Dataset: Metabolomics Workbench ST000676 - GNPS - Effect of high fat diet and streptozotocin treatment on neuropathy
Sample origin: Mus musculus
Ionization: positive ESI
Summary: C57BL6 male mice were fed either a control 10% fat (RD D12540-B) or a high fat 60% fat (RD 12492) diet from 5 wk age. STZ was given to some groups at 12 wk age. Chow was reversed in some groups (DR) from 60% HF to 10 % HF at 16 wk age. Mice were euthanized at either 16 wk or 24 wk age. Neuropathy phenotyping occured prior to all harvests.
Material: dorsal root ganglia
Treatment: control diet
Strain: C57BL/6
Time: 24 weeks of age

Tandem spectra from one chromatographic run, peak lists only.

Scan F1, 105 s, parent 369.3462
  [369.350,100]
  [351.341,13]
  [351.248,4]
  [333.320,2]
  [333.275,5]
  [327.080,5]
  [324.329,5]
  [313.250,1]
  [312.269,18]
  [311.165,1]
  [309.204,4]
  [301.142,5]
  [282.286,11]
  [255.206,3]
  [237.096,2]
  [227.166,4]
  [223.129,2]
  [182.083,4]
  [181.080,1]
  [171.123,9]
  [149.095,2]
  [149.065,1]
  [140.148,2]
  [124.120,1]
  [89.117,3]
  [88.112,4]
  [84.084,2]
  [59.062,30]

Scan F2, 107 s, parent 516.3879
  [499.383,28]
  [499.365,52]
  [499.328,6]
  [457.316,8]
  [457.287,100]
  [456.290,6]
  [359.211,37]
  [333.307,10]
  [327.288,37]
  [305.249,11]
  [282.287,7]
  [238.150,6]
  [228.241,4]
  [209.118,6]
  [191.141,7]
  [165.093,7]
  [133.076,6]
  [131.006,8]
  [121.101,3]

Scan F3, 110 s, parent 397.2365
  [397.242,100]
  [380.339,18]
  [380.321,6]
  [379.381,11]
  [379.311,4]
  [379.236,11]
  [379.210,3]
  [351.191,14]
  [337.281,5]
  [337.220,7]
  [324.209,5]
  [295.175,5]
  [295.157,3]
  [233.155,13]
  [219.138,50]
  [215.140,9]
  [191.114,13]
  [191.104,4]
  [173.099,17]
  [163.077,7]
  [149.058,37]
  [145.069,6]
  [135.082,3]
  [133.100,7]
  [121.027,18]
  [119.038,4]
  [115.076,9]
  [59.068,3]

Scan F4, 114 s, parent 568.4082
  [568.409,14]
  [510.354,100]
  [492.343,7]
  [184.073,12]

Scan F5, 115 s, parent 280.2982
  [280.300,16]
  [206.090,17]
  [205.086,6]
  [150.027,99]
  [149.024,100]
  [122.031,4]
  [121.029,4]

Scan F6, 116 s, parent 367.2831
  [367.282,100]
  [350.264,1]
  [350.221,1]
  [349.305,3]
  [349.249,2]
  [331.296,3]
  [322.337,2]
  [322.316,5]
  [307.193,1]
  [279.090,3]
  [255.137,2]
  [254.285,2]
  [217.158,2]
  [203.141,13]
  [184.074,5]
  [175.113,4]
  [163.108,3]
  [161.097,4]
  [149.062,4]
  [140.141,2]
  [135.115,1]
  [135.081,4]
  [109.100,1]
  [107.052,2]
  [93.070,1]
  [89.115,8]
  [88.114,26]
  [69.070,2]

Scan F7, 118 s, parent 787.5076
  [787.512,34]
  [533.340,43]
  [532.334,100]
  [474.264,7]
  [473.265,23]
  [104.108,3]

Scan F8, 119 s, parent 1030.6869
  [1030.686,100]
  [1027.382,1]
  [1020.704,2]
  [1019.702,11]
  [952.582,1]
  [938.555,1]
  [776.004,1]
  [534.350,1]
  [532.333,3]
  [524.367,1]
  [510.357,5]
  [492.352,1]
  [184.072,1]
  [104.109,1]

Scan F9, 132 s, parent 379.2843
  [379.279,100]
  [362.222,3]
  [362.207,4]
  [361.316,2]
  [361.276,3]
  [361.221,5]
  [337.175,2]
  [319.199,11]
  [305.249,5]
  [287.234,12]
  [269.225,12]
  [257.185,7]
  [250.091,12]
  [250.079,11]
  [245.228,3]
  [232.078,17]
  [204.081,3]
  [203.144,5]
  [187.115,2]
  [185.135,4]
  [175.145,5]
  [173.095,2]
  [171.112,3]
  [149.058,4]
  [135.082,3]
  [133.097,2]
  [121.098,4]
  [119.080,3]

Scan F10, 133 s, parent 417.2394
  [417.243,100]
  [400.374,1]
  [400.357,3]
  [399.326,6]
  [376.187,4]
  [376.164,1]
  [357.214,4]
  [357.115,1]
  [335.116,2]
  [299.180,2]
  [298.282,17]
  [297.283,8]
  [297.215,3]
  [297.193,8]
  [296.215,1]
  [296.199,2]
  [295.193,4]
  [279.216,3]
  [129.053,1]
  [111.118,1]
  [59.063,3]

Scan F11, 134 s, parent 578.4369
  [561.372,21]
  [561.326,10]
  [543.343,10]
  [535.295,10]
  [535.277,15]
  [520.369,20]
  [520.352,15]
  [518.262,23]
  [518.234,29]
  [517.246,12]
  [517.169,19]
  [517.127,12]
  [511.224,11]
  [496.314,20]
  [476.409,11]
  [443.266,11]
  [437.308,11]
  [305.216,14]
  [301.147,15]
  [301.135,17]
  [300.324,15]
  [300.291,11]
  [300.243,15]
  [299.340,11]
  [282.279,23]
  [219.174,100]
  [184.076,47]
  [149.017,9]

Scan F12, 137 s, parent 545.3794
  [545.387,100]
  [487.278,4]
  [484.217,1]
  [428.384,6]
  [300.286,1]
  [267.295,2]
  [59.064,2]

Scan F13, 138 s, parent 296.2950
  [296.297,4]
  [279.160,20]
  [205.086,20]
  [149.024,100]
  [121.028,3]

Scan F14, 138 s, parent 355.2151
  [338.347,3]
  [296.197,4]
  [295.195,100]
  [245.223,3]

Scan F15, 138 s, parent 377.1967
  [377.194,88]
  [360.317,7]
  [342.326,6]
  [342.307,13]
  [336.230,11]
  [317.182,24]
  [317.023,3]
  [313.207,2]
  [307.178,5]
  [295.223,2]
  [295.196,100]
  [294.198,3]
  [294.173,3]
  [279.157,3]
  [268.267,3]
  [261.043,15]
  [256.962,32]
  [235.074,3]
  [217.058,5]
  [184.096,2]
  [172.117,4]
  [167.031,5]
  [149.014,6]
  [135.116,3]
  [135.082,3]
  [98.976,4]
  [59.064,3]
  [57.073,2]

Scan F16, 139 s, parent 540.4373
  [540.443,100]
  [538.701,1]
  [523.406,21]
  [505.396,1]
  [496.327,1]
  [482.262,1]
  [480.212,1]
  [480.188,1]
  [441.225,1]
  [327.202,19]
  [261.108,1]
  [259.285,2]
  [258.279,2]
  [253.104,3]
  [242.277,1]
  [239.154,1]
  [235.106,1]
  [235.089,1]
  [221.137,1]
  [211.103,1]
  [211.091,1]
  [209.117,1]
  [195.121,1]
  [191.106,4]
  [177.111,3]
  [165.088,1]
  [149.096,1]
  [133.088,5]

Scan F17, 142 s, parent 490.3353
  [490.330,79]
  [473.311,4]
  [472.337,5]
  [371.241,100]
  [336.322,8]
  [318.314,4]
  [287.189,4]
  [242.290,2]
  [100.113,5]

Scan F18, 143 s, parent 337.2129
  [337.217,85]
  [310.311,6]
  [306.285,3]
  [296.207,4]
  [280.298,7]
  [279.094,4]
  [59.063,100]

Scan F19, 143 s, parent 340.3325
  [323.294,23]
  [323.233,3]
  [323.193,5]
  [322.323,16]
  [322.208,10]
  [313.324,10]
  [305.239,2]
  [287.268,6]
  [282.279,100]
  [266.290,7]
  [240.124,4]
  [123.115,5]
  [121.098,5]
  [102.125,4]
  [102.091,4]
  [97.061,4]
  [69.067,2]
  [59.063,57]

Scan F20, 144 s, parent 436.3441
  [419.357,5]
  [419.336,14]
  [419.219,4]
  [401.342,11]
  [401.308,5]
  [395.099,10]
  [391.325,5]
  [391.288,99]
  [377.267,5]
  [377.127,15]
  [376.272,5]
  [336.185,5]
  [279.165,17]
  [261.146,7]
  [261.058,4]
  [261.043,9]
  [184.069,21]
  [167.032,13]
  [149.023,100]
  [124.995,6]
  [113.130,4]
  [86.097,4]
  [71.086,4]
  [60.083,3]

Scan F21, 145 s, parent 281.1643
  [281.165,25]
  [207.093,20]
  [206.087,9]
  [205.090,5]
  [198.087,2]
  [151.028,100]
  [150.026,81]
  [149.023,56]
  [122.032,4]
  [121.030,2]

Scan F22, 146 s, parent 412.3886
  [412.388,100]
  [395.360,3]
  [395.299,5]
  [395.275,1]
  [395.257,7]
  [395.223,1]
  [394.365,7]
  [394.313,1]
  [377.341,1]
  [377.333,3]
  [377.314,2]
  [376.332,9]
  [376.318,21]
  [371.254,1]
  [371.226,8]
  [366.377,3]
  [354.352,1]
  [354.335,2]
  [327.237,1]
  [269.127,2]
  [252.110,2]
  [217.167,7]
  [163.151,2]
  [163.106,1]
  [128.955,1]
  [59.066,10]
  [59.059,3]

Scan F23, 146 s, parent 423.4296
  [423.429,100]
  [406.296,3]
  [405.344,1]
  [405.275,1]
  [382.246,3]
  [382.229,6]
  [381.244,3]
  [380.365,1]
  [363.230,2]
  [337.325,1]
  [323.240,2]
  [322.212,31]
  [321.210,12]
  [251.053,1]
  [215.132,1]
  [163.152,1]
  [140.141,8]
  [109.106,1]
  [70.067,1]
  [58.068,3]

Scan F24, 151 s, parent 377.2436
  [377.244,100]
  [360.314,3]
  [359.293,2]
  [342.303,2]
  [336.185,18]
  [321.195,2]
  [316.949,1]
  [310.248,1]
  [295.201,1]
  [294.154,1]
  [293.150,1]
  [279.060,1]
  [261.047,3]
  [261.039,1]
  [256.967,14]
  [230.248,2]
  [219.145,1]
  [217.051,5]
  [167.036,1]
  [163.146,1]
  [149.031,1]
  [149.020,1]
  [135.080,1]
  [121.101,1]
  [107.049,1]
  [59.062,1]
  [57.074,1]

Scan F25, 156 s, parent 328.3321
  [328.330,100]
  [311.296,13]
  [311.250,3]
  [310.312,38]
  [292.297,2]
  [280.302,2]
  [270.278,10]
  [59.064,83]

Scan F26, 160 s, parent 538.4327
  [538.435,8]
  [520.380,3]
  [502.460,100]
  [363.326,4]
  [184.073,15]

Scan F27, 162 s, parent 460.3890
  [460.391,100]
  [443.343,2]
  [443.292,12]
  [425.333,2]
  [418.214,2]
  [417.307,1]
  [404.339,1]
  [377.323,3]
  [369.227,1]
  [359.293,1]
  [348.285,2]
  [313.301,1]
  [313.284,2]
  [302.135,4]
  [295.192,1]
  [293.267,1]
  [292.210,1]
  [292.195,3]
  [155.037,1]
  [140.146,2]
  [88.123,2]
  [85.101,1]

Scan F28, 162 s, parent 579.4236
  [579.427,16]
  [570.906,5]
  [301.140,100]
  [301.082,2]

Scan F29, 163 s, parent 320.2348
  [320.234,100]
  [303.300,3]
  [303.285,19]
  [303.235,5]
  [303.140,13]
  [285.189,5]
  [165.100,4]
  [158.994,2]
  [107.085,5]
  [107.067,32]
  [99.045,8]
  [89.062,7]
  [84.086,4]
  [83.083,3]

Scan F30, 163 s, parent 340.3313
  [323.299,18]
  [323.285,26]
  [322.369,6]
  [322.347,54]
  [322.188,5]
  [296.295,3]
  [282.298,6]
  [282.272,3]
  [280.304,3]
  [247.249,3]
  [239.069,4]
  [189.161,5]
  [162.105,5]
  [155.120,2]
  [150.098,8]
  [149.098,3]
  [141.126,3]
  [123.126,4]
  [119.089,4]
  [109.102,9]
  [102.129,3]
  [98.975,4]
  [95.087,5]
  [83.086,4]
  [75.047,2]
  [71.065,5]
  [69.072,4]
  [59.063,100]

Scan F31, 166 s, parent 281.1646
  [281.167,27]
  [239.150,2]
  [207.092,22]
  [206.096,4]
  [206.084,6]
  [205.088,6]
  [198.090,2]
  [151.029,100]
  [150.026,92]
  [149.023,55]
  [123.033,2]
  [122.030,3]
  [121.031,4]

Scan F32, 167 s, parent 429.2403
  [429.241,100]
  [394.380,1]
  [383.338,3]
  [371.365,1]
  [369.262,1]
  [312.299,1]
  [311.291,1]
  [309.212,2]
  [295.203,1]
  [59.063,3]

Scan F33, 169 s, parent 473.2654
  [473.260,100]
  [430.288,4]
  [413.289,13]
  [413.254,35]
  [386.300,9]
  [361.191,10]
  [342.374,8]
  [161.027,10]
  [88.112,5]
  [59.064,12]

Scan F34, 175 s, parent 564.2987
  [564.297,62]
  [547.321,4]
  [529.908,5]
  [529.401,3]
  [504.275,100]
  [502.663,2]
  [461.246,6]
  [461.218,3]
  [443.222,73]
  [423.338,2]
  [309.277,12]
  [286.163,3]
  [257.300,4]
  [256.298,9]
  [161.961,2]

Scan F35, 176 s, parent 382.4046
  [382.405,100]
  [365.347,3]
  [365.315,2]
  [365.278,3]
  [364.354,5]
  [364.306,2]
  [347.328,1]
  [347.311,1]
  [336.202,1]
  [324.333,2]
  [323.232,1]
  [322.232,5]
  [311.239,2]
  [295.202,2]
  [262.783,1]
  [256.298,2]
  [214.219,1]
  [200.250,4]
  [109.100,1]
  [103.129,2]
  [103.092,1]
  [102.129,5]
  [83.090,1]
  [81.073,1]
  [59.065,1]

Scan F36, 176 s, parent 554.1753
  [554.179,31]
  [537.436,82]
  [537.164,3]
  [537.143,9]
  [519.151,3]
  [513.294,4]
  [493.410,5]
  [467.330,3]
  [435.244,2]
  [371.103,100]
  [355.073,56]
  [343.320,2]
  [341.016,3]
  [327.205,12]
  [309.187,4]
  [297.093,2]
  [297.079,6]
  [283.174,4]
  [281.066,3]
  [281.050,12]
  [266.999,17]
  [256.299,6]
  [223.066,22]
  [207.033,8]
  [177.110,9]
  [133.089,11]
  [89.062,5]
  [73.051,3]

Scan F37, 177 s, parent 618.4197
  [618.411,100]
  [600.406,25]
  [577.210,3]
  [519.368,1]
  [477.423,1]
  [477.399,15]
  [462.289,1]
  [459.377,1]
  [455.336,3]
  [390.294,1]
  [390.270,9]
  [363.192,1]
  [340.359,1]
  [339.291,14]
  [339.274,3]
  [336.151,2]
  [334.145,3]
  [322.333,1]
  [309.107,1]
  [301.149,1]
  [280.132,2]
  [257.304,3]
  [256.300,37]
  [229.145,12]
  [228.259,1]
  [155.105,2]
  [109.109,2]

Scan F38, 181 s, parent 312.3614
  [312.360,100]
  [295.215,3]
  [295.191,2]
  [295.130,1]
  [294.309,1]
  [284.296,1]
  [277.179,1]
  [277.144,1]
  [277.111,1]
  [267.269,2]
  [254.146,1]
  [238.100,1]
  [227.102,1]
  [226.254,2]
  [183.098,2]
  [158.160,1]
  [149.024,2]
  [121.062,1]
  [102.096,1]
  [91.058,1]
  [57.070,1]

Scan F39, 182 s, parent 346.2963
  [346.297,28]
  [329.284,8]
  [329.264,17]
  [329.209,5]
  [329.151,3]
  [329.090,4]
  [329.003,14]
  [305.244,2]
  [252.999,5]
  [251.003,3]
  [199.169,100]
  [174.996,4]
  [113.092,4]
  [98.984,7]
  [85.099,3]
  [69.073,3]

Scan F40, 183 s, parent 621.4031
  [621.401,70]
  [615.283,2]
  [613.395,6]
  [612.892,100]
  [571.246,3]
  [549.817,10]
  [541.302,7]
  [521.278,2]
  [477.238,3]
  [301.106,3]
  [291.231,9]
  [257.306,2]
  [257.071,2]
  [256.299,4]
  [211.130,3]
  [169.022,2]
  [165.092,2]
  [121.063,3]
  [85.105,3]

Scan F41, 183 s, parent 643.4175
  [643.421,80]
  [635.404,2]
  [634.903,100]
  [626.457,2]
  [625.469,2]
  [571.832,11]
  [365.140,6]
  [291.228,6]
  [258.313,2]
  [257.306,5]
  [256.298,4]
  [247.204,3]
  [165.089,2]
  [121.066,6]
  [85.105,3]
  [71.087,2]

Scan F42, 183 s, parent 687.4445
  [687.446,100]
  [685.258,3]
  [679.442,3]
  [679.411,2]
  [678.929,91]
  [676.725,3]
  [615.880,7]
  [615.842,2]
  [607.350,5]
  [552.793,4]
  [409.310,2]
  [408.317,2]
  [392.288,24]
  [391.286,22]
  [301.108,3]
  [297.333,14]
  [296.331,15]
  [291.234,5]
  [280.163,6]
  [279.161,11]
  [247.198,2]
  [221.179,2]
  [213.052,2]
  [205.084,2]
  [150.023,3]
  [149.023,10]
  [133.086,3]
  [71.087,3]

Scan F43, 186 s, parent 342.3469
  [325.312,8]
  [324.362,18]
  [301.140,100]
  [59.063,8]

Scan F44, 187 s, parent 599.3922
  [599.384,100]
  [590.913,8]
  [590.876,90]
  [582.366,4]
  [581.401,3]
  [539.189,3]
  [527.797,11]
  [487.420,6]
  [413.267,2]
  [407.168,3]
  [301.134,8]
  [291.234,7]
  [257.300,6]
  [247.204,3]
  [220.186,3]
  [220.174,3]
  [219.086,4]
  [165.088,4]
  [133.087,2]
  [121.063,6]
  [85.101,2]
  [71.094,2]
  [71.084,2]
  [59.063,4]
  [57.073,2]

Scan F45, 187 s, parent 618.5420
  [618.543,11]
  [600.423,15]
  [600.399,9]
  [558.375,6]
  [558.344,7]
  [477.409,4]
  [477.389,13]
  [469.391,3]
  [455.344,4]
  [390.290,7]
  [390.265,9]
  [371.233,3]
  [340.378,3]
  [340.365,7]
  [339.296,13]
  [339.280,8]
  [280.132,3]
  [256.298,100]
  [229.158,2]
  [229.140,8]
  [228.273,3]
  [191.143,3]
  [155.101,4]

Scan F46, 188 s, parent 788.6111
  [786.036,4]
  [771.579,33]
  [728.543,66]
  [727.563,4]
  [727.541,4]
  [668.515,6]
  [654.527,4]
  [654.498,8]
  [636.503,14]
  [636.474,4]
  [635.490,5]
  [603.533,83]
  [444.271,100]
  [443.268,92]
  [402.260,4]
  [398.236,9]
  [384.249,6]
  [383.250,9]
  [310.212,23]
  [309.213,25]
  [265.165,4]
  [184.070,6]
  [177.113,6]

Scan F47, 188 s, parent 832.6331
  [832.638,100]
  [815.625,6]
  [814.576,2]
  [814.540,4]
  [814.463,2]
  [772.546,7]
  [772.505,21]
  [771.513,2]
  [728.708,1]
  [698.471,1]
  [690.520,1]
  [659.594,2]
  [659.573,1]
  [647.602,4]
  [647.584,2]
  [548.261,3]
  [548.248,1]
  [547.259,3]
  [488.325,3]
  [488.292,1]
  [488.225,5]
  [488.162,1]
  [487.333,1]
  [487.234,2]
  [487.219,4]
  [184.074,2]
  [177.108,2]
  [133.086,2]

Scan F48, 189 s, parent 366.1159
  [349.317,3]
  [348.320,5]
  [306.315,32]
  [88.113,100]
  [88.078,5]

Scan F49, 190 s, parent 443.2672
  [443.265,100]
  [425.368,2]
  [383.253,28]
  [341.234,2]
  [324.226,2]
  [323.225,80]
  [309.211,59]

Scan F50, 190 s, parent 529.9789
  [529.980,100]
  [494.235,3]
  [492.244,1]
  [473.931,6]
  [473.908,11]
  [417.851,6]
  [417.304,4]
  [140.146,9]
  [58.064,1]

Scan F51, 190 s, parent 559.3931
  [559.390,100]
  [499.166,9]
  [499.140,2]
  [411.293,3]
  [281.168,5]
  [215.029,3]
  [59.061,14]
